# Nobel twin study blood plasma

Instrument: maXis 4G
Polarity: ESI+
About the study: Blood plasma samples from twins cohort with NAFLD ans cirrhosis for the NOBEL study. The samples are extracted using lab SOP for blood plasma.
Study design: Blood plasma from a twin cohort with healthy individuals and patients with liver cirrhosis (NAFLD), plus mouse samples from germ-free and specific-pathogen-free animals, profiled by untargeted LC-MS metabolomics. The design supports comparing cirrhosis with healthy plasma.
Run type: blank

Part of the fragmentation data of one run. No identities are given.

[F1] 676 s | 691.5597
524.909 100
524.405 86
525.911 83
525.414 51
331.302 35
377.768 33
329.151 25
237.120 23
264.986 23
523.411 23
516.296 23
435.792 21
522.911 21
188.096 20
252.986 20
415.793 20
526.320 19
155.003 19
209.971 19
241.972 19
688.633 19
295.297 18
358.068 18
373.070 18
515.422 18
526.413 18
253.139 17
280.852 17
358.215 17
139.006 17
146.043 17
250.905 17
253.979 17
271.119 17
321.054 17
121.101 16

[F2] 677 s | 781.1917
184.072 100
781.188 31
693.993 23
356.079 14
108.997 12
357.062 11
125.002 10
225.044 10
185.077 8
406.396 8
779.218 7
288.003 7
429.091 7
271.112 7
355.067 7
483.940 7
137.136 6
476.763 6
223.979 6
736.070 6
743.733 6
117.962 5
192.986 5
296.158 5
430.315 5
419.233 5
779.387 5
170.020 5
167.051 5
728.362 5
272.128 5
293.188 5
603.133 5
104.108 5
277.230 5
320.945 5

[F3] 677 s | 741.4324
184.072 100
299.063 99
624.329 80
429.091 42
149.043 38
689.266 33
282.280 32
460.954 26
195.070 25
620.307 25
243.088 25
412.302 25
123.043 24
269.102 24
295.154 24
181.088 23
406.157 23
581.326 23
239.052 23
359.023 22
422.786 22
410.300 21
182.089 20
417.195 20
505.115 20
739.406 20
669.329 20
173.096 19
379.190 19
669.116 19
184.887 19
191.019 19
205.084 19
326.967 19
360.040 19
469.169 19

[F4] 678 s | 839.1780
839.180 100
184.074 92
299.057 56
371.107 53
835.673 47
372.103 36
302.062 34
373.096 28
445.121 26
836.701 26
285.015 24
431.072 22
344.995 21
447.126 20
137.062 17
223.065 17
446.142 17
123.042 16
225.044 16
261.046 16
281.054 15
287.006 15
836.655 15
225.069 14
373.906 14
86.099 14
355.072 14
652.592 14
300.049 13
456.681 13
219.133 13
331.161 13
356.073 13
358.062 13
599.253 13
677.414 13

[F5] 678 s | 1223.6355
1223.631 100
1221.624 17
222.110 10
391.214 7
373.195 7
184.070 7
620.339 6
480.768 6
433.013 5
873.427 5
279.912 5
344.003 5
211.964 4
562.285 4
593.575 4
898.576 4
229.906 4
197.086 4
1210.442 4
324.105 4
431.178 4
467.924 4
1208.641 4
206.916 4
237.110 4
248.067 4
320.912 4
358.999 4
482.197 4
608.302 4
383.835 3
804.934 3
987.461 3
375.801 3
832.590 3
298.153 3

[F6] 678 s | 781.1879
184.075 100
781.185 33
299.060 9
486.744 6
693.977 6
579.971 6
585.248 6
102.052 6
92.061 5
346.175 5
226.046 5
124.999 5
226.915 5
527.025 5
188.095 5
694.991 5
171.010 5
415.749 5
83.085 5
397.340 5
166.059 5
439.720 5
579.350 5
779.521 5
777.496 4
80.951 4
301.056 4
719.492 4
115.053 4
346.280 4
235.978 4
699.360 4
381.153 4
453.299 4
454.957 4
146.942 4

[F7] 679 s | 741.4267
741.434 100
184.075 18
299.066 17
624.331 14
281.047 13
282.279 11
168.058 11
356.063 10
430.087 10
149.044 10
296.102 10
239.095 10
503.101 10
215.103 9
581.305 9
277.100 9
338.097 8
301.062 8
359.027 8
225.036 8
395.213 8
253.890 7
429.083 7
576.314 7
641.336 7
575.148 7
191.957 7
197.076 7
95.013 7
383.196 7
422.793 7
458.996 7
463.223 7
150.048 7
228.886 7
391.126 7

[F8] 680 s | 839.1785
839.179 100
184.073 45
225.039 22
835.664 21
447.120 18
355.066 17
446.123 16
836.666 14
299.060 13
373.091 13
283.031 12
300.061 12
359.030 12
372.102 11
374.108 11
361.032 10
356.064 10
371.098 10
375.091 9
633.593 9
836.216 9
223.063 8
578.502 8
184.835 8
531.365 8
92.060 7
189.982 7
209.022 7
437.215 7
817.547 7
271.902 7
439.225 7
447.030 7
776.595 7
207.022 7
684.681 7

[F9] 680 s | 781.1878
184.074 100
781.190 82
693.992 31
736.044 17
373.104 12
254.990 9
778.081 8
226.043 8
492.269 8
477.359 8
225.045 8
355.074 8
297.081 8
740.411 8
194.117 7
371.104 7
296.157 7
237.106 7
285.012 7
356.084 7
359.034 6
373.268 6
382.951 6
236.958 6
447.193 6
339.104 6
421.166 6
611.285 6
302.068 6
452.710 6
778.272 6
430.868 6
223.072 5
258.079 5
326.987 5
753.726 5

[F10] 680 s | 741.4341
741.438 100
184.076 26
299.059 21
625.328 18
281.052 17
149.047 16
624.326 15
359.026 14
215.106 13
431.106 11
343.984 10
739.458 10
153.144 10
300.071 10
739.301 9
415.011 9
141.969 9
115.077 9
207.100 9
462.221 9
429.087 8
209.973 8
247.019 8
613.025 8
623.436 8
113.058 8
155.113 8
419.214 8
397.720 8
538.876 8
109.100 7
304.101 7
435.311 7
363.766 7
377.767 7
436.303 7

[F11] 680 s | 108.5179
97.008 100
98.013 91
106.016 89
88.005 83
95.010 55
83.996 49
81.068 39
80.051 34
93.983 30
102.956 30
93.953 29

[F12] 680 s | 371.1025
331.302 100
355.069 34
285.009 23
349.316 16
313.291 15
131.093 15
268.981 14
250.969 13
77.005 12
95.016 9
117.077 8
332.303 8
119.052 8
119.092 7
75.025 7
255.229 7
369.354 7
342.677 7
369.195 7
356.064 7
284.053 6
322.876 6
79.020 6
266.976 6
371.101 6
223.090 6
123.042 6
224.032 6
246.998 6
355.325 6
357.066 5
97.102 5
123.113 5
176.157 5
195.085 5
260.958 5

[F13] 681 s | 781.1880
184.074 100
781.188 44
736.028 13
299.067 9
693.993 9
355.075 8
124.999 8
267.993 8
504.285 7
779.410 6
364.197 6
779.492 6
103.076 5
226.932 5
461.251 5
225.036 5
505.114 5
346.975 5
216.886 5
259.927 5
517.225 5
160.974 5
235.097 5
86.096 5
209.082 5
335.223 5
399.984 5
169.049 4
137.061 4
346.894 4
696.007 4
85.033 4
101.054 4
179.043 4
227.084 4
325.166 4

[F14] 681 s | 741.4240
299.064 100
167.059 59
429.094 52
624.321 49
184.074 46
137.061 39
149.046 37
225.044 34
229.793 30
344.983 30
359.031 25
507.256 25
559.258 25
447.202 23
281.045 22
427.217 21
503.100 21
177.174 20
89.062 20
111.043 19
270.042 19
321.113 19
608.809 19
77.005 19
181.033 19
214.981 18
432.207 18
506.120 18
249.145 18
506.102 18
262.129 17
314.106 17
395.153 17
433.203 17
162.947 17
506.936 17

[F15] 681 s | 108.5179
97.011 100
98.012 91
106.014 53
88.004 33
96.992 22
96.981 17
105.019 16
81.068 14
104.020 12

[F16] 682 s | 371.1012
331.302 100
95.016 43
349.316 31
313.292 24
332.308 23
131.090 18
355.068 12
75.026 11
285.009 10
77.004 10
117.075 9
113.078 8
357.067 7
119.051 7
369.180 6
113.027 6
268.979 5
368.794 5
117.052 4
207.094 4
147.078 4
286.008 4
369.142 4
283.040 4
240.140 4
350.316 4
83.078 3
139.146 3
252.965 3
266.996 3
269.978 3
314.290 3
158.991 3
299.070 3
94.072 3
132.971 3

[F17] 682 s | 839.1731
839.174 100
184.076 56
371.104 30
373.103 22
355.072 20
835.683 20
374.104 19
301.059 19
652.616 18
356.073 17
225.041 17
223.069 17
836.461 15
359.025 15
197.079 14
358.060 14
149.046 13
299.060 12
447.111 12
446.115 12
281.052 12
776.587 12
226.043 11
300.060 11
835.211 11
285.819 11
285.006 11
151.150 10
360.022 10
185.076 10
326.982 9
429.102 9
509.764 9
693.985 9
356.017 9
446.157 9

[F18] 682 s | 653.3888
653.384 100
181.083 21
137.009 19
346.188 15
415.192 15
297.128 14
197.070 13
91.057 13
171.015 12
414.695 12
153.005 12
123.042 12
254.109 11
627.169 11
243.115 11
166.003 10
564.073 10
651.479 10
137.092 10
276.058 10
355.074 10
391.428 10
628.349 10
651.393 10
262.249 9
403.979 9
281.073 9
356.075 9
474.762 9
581.294 9
595.521 9
177.125 9
184.074 9
285.786 9
309.851 9
221.108 8

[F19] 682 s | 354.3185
331.306 100
354.319 31
313.291 28
332.305 24
77.005 16
99.062 14
95.017 13
75.026 12
349.315 11
314.294 11
131.085 10
245.233 10
113.077 10
261.021 10
115.962 9
113.027 9
117.074 9
351.819 7
333.315 6
129.074 6
111.066 6
228.896 6
115.060 6
230.103 6
79.024 5
283.244 5
117.960 5
93.036 5
289.277 5
330.300 5
153.099 5
189.005 5
89.041 5
146.032 5
149.099 5
211.108 5

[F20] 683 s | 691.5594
524.911 100
524.408 93
526.414 93
331.304 63
525.904 60
533.413 50
534.916 41
167.038 39
525.412 39
545.427 34
435.299 33
526.901 33
243.037 31
645.593 31
197.078 30
207.039 29
115.075 28
251.284 28
171.012 27
223.062 27
578.657 27
95.018 27
121.068 27
127.115 25
223.031 25
298.083 25
503.061 25
687.642 24
109.098 24
178.877 24
153.056 23
159.033 23
310.816 23
355.076 23
643.595 23
527.219 23

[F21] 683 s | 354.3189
331.305 100
354.321 44
313.293 21
332.307 19
349.313 15
117.074 13
131.090 13
77.006 9
113.080 9
314.298 7
95.015 6
99.063 6
75.027 5
97.099 5
262.027 4
103.058 4
149.098 4
129.078 4
295.287 4
107.054 4
245.229 4
114.080 3
101.040 3
113.024 3
253.293 3
267.120 3
147.088 3
331.685 3
115.964 3
133.081 3
77.023 3
315.309 3
243.208 3
194.126 2
333.310 2
168.123 2

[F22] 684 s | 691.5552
525.411 100
524.916 90
524.413 42
313.292 41
111.119 41
197.072 39
153.023 33
147.089 27
211.095 27
688.629 26
525.295 25
664.198 24
192.987 24
675.613 23
378.258 23
388.234 23
194.977 22
236.154 21
250.915 21
432.078 20
525.835 20
226.062 20
268.999 20
153.153 19
393.135 19
369.205 19
139.075 18
241.128 18
689.377 18
689.513 18
189.132 18
301.162 18
306.178 18
341.149 18
445.233 18
481.248 18

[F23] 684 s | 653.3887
653.386 100
264.268 12
651.135 11
355.077 10
651.444 9
620.611 9
236.137 9
184.073 9
285.016 9
651.317 8
551.258 8
227.089 8
252.090 8
480.912 8
97.063 8
169.020 8
181.083 8
260.125 8
345.161 8
80.947 8
407.318 8
91.059 7
197.061 7
292.088 7
315.182 7
365.837 7
198.086 7
261.180 7
272.006 7
359.956 7
371.169 7
149.052 7
95.086 7
304.057 7
411.159 7
607.329 7

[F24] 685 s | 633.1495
633.151 100
373.100 7
357.064 6
372.105 5
225.042 4
371.103 4
447.123 3
283.050 3
301.063 3
268.996 3
224.068 2
223.067 2
184.071 2
299.063 2
311.286 2
227.045 2
631.481 2
356.064 2
631.212 2
631.435 2
371.193 2
376.094 2
630.306 2
181.081 2
191.003 2
261.185 1
387.055 1
153.054 1
167.176 1
224.120 1
245.216 1
313.285 1
429.094 1
470.750 1
197.016 1
285.005 1

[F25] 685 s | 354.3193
331.301 100
354.321 40
313.290 23
131.087 21
332.307 20
95.016 15
85.049 10
77.008 10
149.098 8
349.324 8
295.275 7
314.290 7
267.002 7
313.152 6
121.065 6
261.015 6
268.994 6
347.068 6
132.089 6
273.110 6
285.009 5
99.026 5
154.008 5
122.997 5
312.289 5
113.132 5
208.215 5
113.075 5
117.076 5
125.136 5
111.049 5
97.047 5
79.019 4
135.084 4
208.025 4
155.064 4

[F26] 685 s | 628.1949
371.103 100
223.065 96
299.062 73
372.104 66
267.003 60
445.122 54
355.068 53
285.007 50
224.063 47
625.339 39
225.044 36
356.075 33
359.031 31
171.016 31
446.129 29
226.039 26
137.007 25
373.104 23
268.994 22
208.036 21
155.014 20
121.014 19
227.027 19
281.052 18
253.142 18
297.056 17
123.044 16
271.154 16
358.076 16
430.093 15
360.031 15
300.060 15
298.068 14
283.029 14
341.015 13
259.018 12

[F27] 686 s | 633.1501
633.151 100
373.099 5
357.069 5
223.063 3
371.103 3
631.445 3
372.108 3
447.115 2
299.073 2
283.054 2
287.008 2
631.211 2
268.994 2
238.096 1
285.011 1
301.059 1
357.149 1
193.057 1
263.143 1
404.892 1
361.077 1
374.099 1
609.057 1
225.066 1
285.946 1
376.096 1
113.098 1
227.044 1
123.081 1
339.146 1
527.697 1
165.051 1
301.129 1
618.245 1
284.043 1
464.145 1

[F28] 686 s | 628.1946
371.098 100
223.064 91
355.069 69
299.061 62
225.042 53
372.104 35
285.004 33
357.068 29
267.001 24
446.127 24
281.049 23
300.060 23
227.037 22
373.104 22
226.050 18
149.046 18
207.033 17
268.985 17
297.078 17
224.067 17
282.051 15
301.058 14
171.015 13
625.302 13
445.122 11
154.001 11
356.068 11
359.031 11
429.091 10
447.129 10
365.200 10
391.324 9
265.023 9
393.308 9
283.032 9
235.099 8

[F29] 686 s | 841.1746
839.166 100
184.074 77
841.173 75
357.064 22
185.074 17
372.120 16
373.105 14
755.137 13
233.029 13
360.915 13
107.092 11
123.043 11
225.038 11
196.972 11
223.070 11
447.200 11
837.650 11
604.792 10
407.237 10
629.810 10
211.004 10
285.123 10
383.976 10
839.457 10
599.445 10
149.050 9
197.084 9
476.232 9
355.020 9
374.105 9
377.271 9
583.876 9
215.934 9
658.930 9
737.689 9
133.083 8

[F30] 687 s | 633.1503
633.150 100
371.102 3
355.073 2
193.084 2
447.119 2
266.998 2
286.007 2
372.100 2
373.096 2
359.076 2
299.075 2
374.100 2
357.069 2
337.085 1
375.101 1
269.003 1
298.887 1
520.976 1
225.049 1
243.182 1
425.257 1
209.083 1
356.086 1
624.682 1
269.979 1
631.333 1
239.133 1
617.605 1
259.895 1
212.980 1
342.203 1
300.078 1
431.086 1
551.508 1
631.476 1
217.037 1

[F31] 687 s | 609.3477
371.101 100
609.353 88
355.073 63
285.015 42
223.066 42
356.072 20
225.044 18
357.073 17
429.090 16
372.108 16
268.978 13
300.066 13
281.055 13
359.030 12
266.998 11
607.316 11
166.094 10
227.040 10
299.052 10
373.091 9
149.042 9
355.033 8
528.184 8
123.044 7
209.012 7
270.993 7
207.034 7
341.023 7
209.112 7
272.954 6
118.975 6
372.012 6
525.105 6
224.114 6
283.969 6
305.167 6

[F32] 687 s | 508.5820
508.580 100
179.067 6
206.922 5
495.275 5
403.840 5
184.074 5
256.260 5
434.209 4
256.301 4
292.688 4
389.281 4
208.912 4
153.165 4
196.918 3
224.101 3
349.172 3
368.836 3
470.257 3
86.071 3
208.146 3
284.329 3
307.233 3
494.175 3
255.900 3
406.691 3
131.089 3
180.920 3
475.388 3
434.157 3
497.244 3
175.111 3
298.091 3
505.352 3
187.959 3
198.861 3
331.792 3

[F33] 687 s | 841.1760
841.178 100
184.073 97
839.173 89
359.065 19
327.016 16
190.901 14
266.990 14
435.312 13
527.186 12
201.185 12
197.036 11
373.094 11
839.349 11
149.046 11
331.311 11
449.111 11
631.127 11
740.371 11
419.207 11
575.567 11
706.396 11
179.103 10
355.064 10
415.196 10
671.298 10
765.620 10
75.042 10
132.988 10
295.169 10
429.789 10
475.194 10
249.988 9
447.133 9
447.178 9
465.230 9
535.959 9

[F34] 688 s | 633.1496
633.151 100
223.067 5
373.102 5
372.105 3
357.069 3
371.100 3
299.077 3
301.059 3
631.485 2
287.005 2
225.058 2
285.010 2
431.101 2
447.120 2
631.441 2
374.097 2
355.070 2
375.098 2
317.066 2
448.119 2
224.074 2
238.141 2
226.049 2
155.108 1
267.032 1
156.994 1
297.075 1
602.477 1
630.253 1
209.026 1
286.014 1
300.062 1
287.081 1
207.032 1
270.982 1
629.481 1

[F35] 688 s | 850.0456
808.008 100
184.076 45
808.999 19
371.098 18
850.046 16
355.077 16
675.981 14
125.004 9
524.421 9
245.939 9
225.045 9
356.058 8
789.995 8
655.977 8
205.022 8
228.030 8
571.944 8
273.040 7
847.596 7
300.074 7
207.102 7
301.072 7
745.353 7
595.283 6
175.989 6
223.101 6
265.986 6
236.127 6
239.098 6
250.906 6
296.790 6
299.049 6
471.963 6
679.537 6
809.047 6
81.034 6

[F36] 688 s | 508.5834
508.581 100
256.302 10
125.058 6
256.262 5
506.336 5
121.044 5
427.276 5
155.067 5
431.798 5
454.739 5
487.674 5
121.092 4
129.020 4
221.138 4
402.974 4
479.223 4
259.133 4
293.100 4
436.866 4
447.347 4
171.031 4
179.106 4
503.259 4
93.065 4
312.856 4
217.205 3
436.202 3
183.061 3
197.084 3
209.081 3
263.960 3
505.756 3
233.025 3
203.863 3
381.333 3
483.699 3

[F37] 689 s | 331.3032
331.303 100
313.293 60
117.073 31
79.023 17
99.064 13
77.005 13
95.018 13
167.104 9
284.038 9
150.056 8
189.922 8
147.083 8
182.877 8
239.244 8
75.029 8
293.187 8
258.857 7
107.052 7
118.072 7
115.970 7
127.074 7
131.087 6
149.100 6
166.102 6
207.125 6
211.193 6
223.168 6
118.981 6
192.878 6
329.209 6
245.144 6
329.286 6
101.042 5
260.029 5
295.280 5
205.932 5

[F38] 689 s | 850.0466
808.001 100
184.072 39
850.040 16
675.986 13
808.985 12
371.107 7
104.109 7
247.933 7
810.005 7
246.918 6
563.963 6
640.324 6
503.938 6
447.755 5
165.057 5
525.390 5
299.055 5
301.145 5
172.016 5
297.079 5
205.163 5
249.152 5
524.910 4
585.283 4
694.031 4
358.060 4
624.324 4
377.163 4
454.069 4
495.280 4
481.526 4
175.994 4
291.042 4
248.991 4
299.201 4
310.210 4

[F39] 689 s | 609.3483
609.345 100
371.106 93
355.070 88
285.009 46
356.074 33
223.065 31
225.045 29
372.106 26
445.123 25
266.999 23
299.062 18
373.097 16
281.050 15
268.975 13
137.095 9
220.828 9
429.097 9
167.057 9
607.289 8
607.338 8
297.091 7
506.365 7
300.057 7
283.035 7
361.037 7
263.845 6
607.466 6
357.068 6
207.027 6
309.881 6
428.790 6
417.211 5
360.026 5
432.313 5
197.012 5
374.103 5

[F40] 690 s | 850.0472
808.005 100
184.071 54
355.075 36
850.047 33
356.069 28
675.983 26
227.930 19
808.993 18
807.913 17
123.041 16
371.107 15
228.023 12
221.142 12
307.227 12
735.585 12
271.112 12
348.256 12
685.817 12
209.078 10
516.433 10
227.091 10
228.876 10
360.026 10
319.897 10
374.097 10
428.194 10
573.676 10
297.068 10
847.501 10
182.894 9
185.077 9
211.095 9
232.112 9
265.137 9
86.095 9
435.089 9
